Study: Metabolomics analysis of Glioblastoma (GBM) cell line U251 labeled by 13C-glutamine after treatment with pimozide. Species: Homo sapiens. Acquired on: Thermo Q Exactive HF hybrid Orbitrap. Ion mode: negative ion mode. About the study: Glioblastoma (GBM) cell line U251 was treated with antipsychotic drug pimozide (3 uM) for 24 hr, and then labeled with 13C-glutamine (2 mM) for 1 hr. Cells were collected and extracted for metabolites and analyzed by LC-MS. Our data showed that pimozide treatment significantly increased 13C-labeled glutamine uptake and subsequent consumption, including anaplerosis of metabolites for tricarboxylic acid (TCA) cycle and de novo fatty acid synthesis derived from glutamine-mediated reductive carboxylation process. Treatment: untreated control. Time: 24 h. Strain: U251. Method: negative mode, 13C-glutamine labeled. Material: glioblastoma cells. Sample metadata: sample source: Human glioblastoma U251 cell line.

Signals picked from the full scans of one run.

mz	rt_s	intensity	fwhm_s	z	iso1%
780.936	423	5.0e5	7	-	-
645.963	423	3.1e5	1	-	-
386.939	423	2.8e5	3	-	-
588.897	423	6.7e5	14	-	-
318.952	423	5.0e5	19	-	-
468.942	423	4.3e5	11	-	-
346.983	423	4.3e5	10	-	-
820.890	423	2.5e5	1	-	-
440.997	423	1.2e6	16	-	-
129.005	423	8.0e5	22	-	-
142.020	423	3.7e5	18	-	-
400.955	423	4.6e5	16	-	-
794.951	423	2.1e5	7	-	-
213.078	424	2.0e5	1	-	-
691.925	424	2.7e5	1	-	-
725.918	424	3.0e5	1	-	-
481.957	424	1.1e6	16	1	37
684.917	424	1.3e6	12	-	-
414.971	424	3.9e5	14	-	-
834.906	424	3.5e5	3	-	-
603.916	424	3.4e5	1	-	-
759.912	424	2.2e5	3	-	-
698.932	425	1.3e6	12	-	-
223.020	425	4.5e5	15	-	-
807.916	425	1.9e5	1	-	-
103.015	425	1.8e5	1	-	-
385.938	425	7.0e5	17	-	-
131.046	425	3.6e5	3	-	-
732.925	425	2.6e5	1	-	-
752.905	425	5.5e5	11	-	-
199.033	425	3.9e5	3	-	-
660.932	425	2.0e5	3	-	-
210.008	425	2.6e5	5	-	-
109.986	425	3.6e5	5	-	-
278.996	425	2.4e5	3	-	-
468.006	426	1.8e5	1	-	-
345.982	426	1.4e6	19	-	-
245.043	426	1.0e6	3	-	-
160.062	426	9.3e5	3	-	-
712.948	426	9.0e5	12	-	-
250.031	426	6.8e5	3	-	-
563.959	426	6.5e5	15	1	30
590.987	426	6.3e5	12	-	-
313.030	426	5.3e5	3	-	-
631.948	426	4.7e5	10	-	-
726.963	426	3.8e5	7	-	-
453.925	426	3.6e5	11	-	-
381.018	426	2.6e5	1	-	-
386.005	426	2.4e5	1	-	-
718.910	426	2.4e5	1	-	-
705.941	426	2.2e5	2	-	-
228.049	426	2.2e5	2	-	-
182.977	426	3.7e5	17	-	-
84.991	426	3.1e5	4	-	-
196.993	426	2.2e5	3	-	-
182.043	426	7.8e5	3	-	-
318.018	426	3.9e5	2	-	-
113.981	426	7.4e5	23	-	-
75.009	426	3.7e5	1	-	-
442.956	426	3.5e5	11	-	-
496.970	426	2.5e5	4	-	-
195.051	427	3.5e5	3	-	-
195.992	427	7.9e5	22	-	-
699.933	427	2.4e5	2	-	-
524.958	427	2.0e5	3	-	-
152.992	427	2.1e5	2	-	-
116.929	427	1.8e5	6	-	-
427.984	428	6.1e5	16	1	29
577.973	428	3.4e5	6	-	-
441.997	428	2.5e5	3	-	-
713.949	428	1.7e5	4	-	-
509.985	428	3.1e5	5	-	-
156.028	428	2.1e5	1	-	-
415.078	428	4.2e5	3	-	-
432.043	428	3.2e5	3	-	-
412.019	428	2.8e5	2	-	-
307.079	428	1.2e6	3	-	-
554.002	428	9.5e5	3	1	11
500.030	428	6.7e5	3	-	-
423.044	428	6.7e5	3	-	-
568.018	428	5.9e5	3	-	-
478.048	428	5.6e5	3	-	-
469.049	428	5.3e5	3	-	-
359.997	428	4.3e5	12	-	-
621.990	428	3.9e5	3	-	-
355.057	428	2.1e5	2	-	-
614.024	428	1.9e5	3	-	-
292.002	428	1.7e5	1	-	-
142.012	428	8.4e5	3	-	-
491.031	428	4.8e5	3	-	-
636.005	428	3.9e5	3	-	-
74.025	428	3.8e5	2	-	-
532.020	429	4.5e5	3	-	-
308.072	429	4.0e5	3	-	-
398.044	429	4.6e5	3	-	-
420.027	429	1.8e5	1	-	-
559.018	429	2.3e5	2	-	-
703.993	429	2.0e5	2	-	-
350.040	429	8.1e5	3	-	-
600.007	429	2.7e5	2	-	-
650.020	429	1.8e5	2	-	-
344.032	429	2.1e5	2	-	-
660.932	430	1.6e5	4	-	-
161.046	431	3.5e5	2	-	-
254.926	433	2.7e5	3	-	-
236.978	433	5.5e5	5	-	-
304.965	433	2.4e5	3	-	-
525.975	434	1.6e5	2	-	-
594.984	434	2.3e5	2	-	-
589.968	434	2.0e5	2	-	-
443.971	434	1.6e5	1	-	-
375.984	434	4.9e5	3	-	-
96.970	434	4.3e5	6	-	-
608.999	434	2.0e5	2	-	-
603.982	434	1.6e5	1	-	-
307.997	435	1.1e6	3	-	-
322.013	435	7.7e5	4	-	-
439.977	435	6.7e5	4	-	-
526.996	435	5.9e5	4	-	-
389.999	435	5.8e5	3	-	-
168.991	435	5.4e5	5	-	-
541.012	435	3.3e5	4	-	-
457.987	435	3.2e5	2	-	-
404.016	435	2.5e5	2	-	-
374.999	435	2.2e5	4	-	-
336.029	435	2.1e5	2	-	-
240.010	435	1.3e6	4	-	-
444.994	435	6.8e5	5	-	-
521.979	435	4.4e5	4	-	-
473.025	435	3.8e5	5	-	-
535.995	435	2.8e5	4	-	-
472.003	435	2.1e5	2	-	-
387.008	435	1.9e5	2	-	-
254.025	435	7.0e5	4	-	-
387.114	435	4.0e5	2	-	-
242.035	435	1.8e5	2	-	-
391.022	435	1.5e6	4	-	-
453.993	435	7.5e5	5	-	-
512.981	435	3.5e5	5	-	-
507.964	435	3.2e5	4	-	-
386.005	435	1.3e6	4	-	-
459.009	435	8.7e5	5	-	-
284.098	435	4.6e5	2	-	-
368.055	435	3.8e5	3	-	-
363.039	435	2.9e5	2	-	-
469.228	435	2.4e5	4	-	-
582.039	435	2.3e5	2	-	-
451.081	435	1.7e5	2	-	-
113.061	435	1.7e5	4	-	-
519.069	435	1.6e5	2	-	-
310.022	435	1.6e5	2	-	-
400.021	435	3.4e5	4	-	-
344.085	435	1.6e5	1	-	-
250.030	435	1.2e6	4	-	-
300.069	435	5.9e5	2	-	-
436.043	435	1.7e5	1	-	-
419.192	435	1.7e5	3	-	-
317.087	435	1.5e5	1	-	-
318.018	436	1.6e6	4	1	12
228.049	436	1.4e6	3	-	-
337.064	436	1.4e6	2	-	-
255.047	436	1.3e6	4	-	-
278.087	436	8.6e5	2	-	-
273.070	436	7.2e5	2	1	8
74.025	436	6.4e5	2	-	-
307.012	436	6.4e5	4	1	27
324.993	436	5.9e5	4	-	-
218.047	436	5.0e5	3	-	-
131.045	436	5.0e5	3	-	-
427.031	436	4.8e5	3	-	-
295.052	436	4.7e5	2	-	-
407.192	436	3.9e5	4	1	19
468.008	436	3.2e5	4	-	-
152.060	436	2.9e5	3	-	-
391.197	436	2.8e5	4	-	-
453.233	436	2.5e5	4	-	-
321.028	436	2.5e5	4	-	-
465.234	436	2.5e5	4	-	-
235.024	436	2.4e5	3	-	-
495.018	436	2.3e5	2	-	-
481.228	436	2.3e5	3	-	-
446.064	436	2.0e5	2	-	-
230.007	436	1.9e5	2	-	-
317.160	436	1.6e5	4	-	-
555.078	436	1.6e5	2	-	-
432.049	436	1.1e6	3	-	-
171.038	436	1.0e6	3	-	-
437.065	436	6.5e5	3	-	-
153.067	436	5.8e5	3	-	-
500.036	436	5.6e5	3	-	-
105.066	436	4.9e5	3	-	-
318.090	436	4.1e5	2	-	-
379.197	436	3.5e5	4	-	-
514.051	436	2.4e5	2	-	-
154.947	436	2.4e5	2	-	-
339.009	436	2.4e5	3	-	-
533.095	436	2.3e5	2	-	-
511.114	436	2.0e5	2	-	-
253.040	436	2.0e5	2	-	-
360.048	436	1.8e5	2	-	-
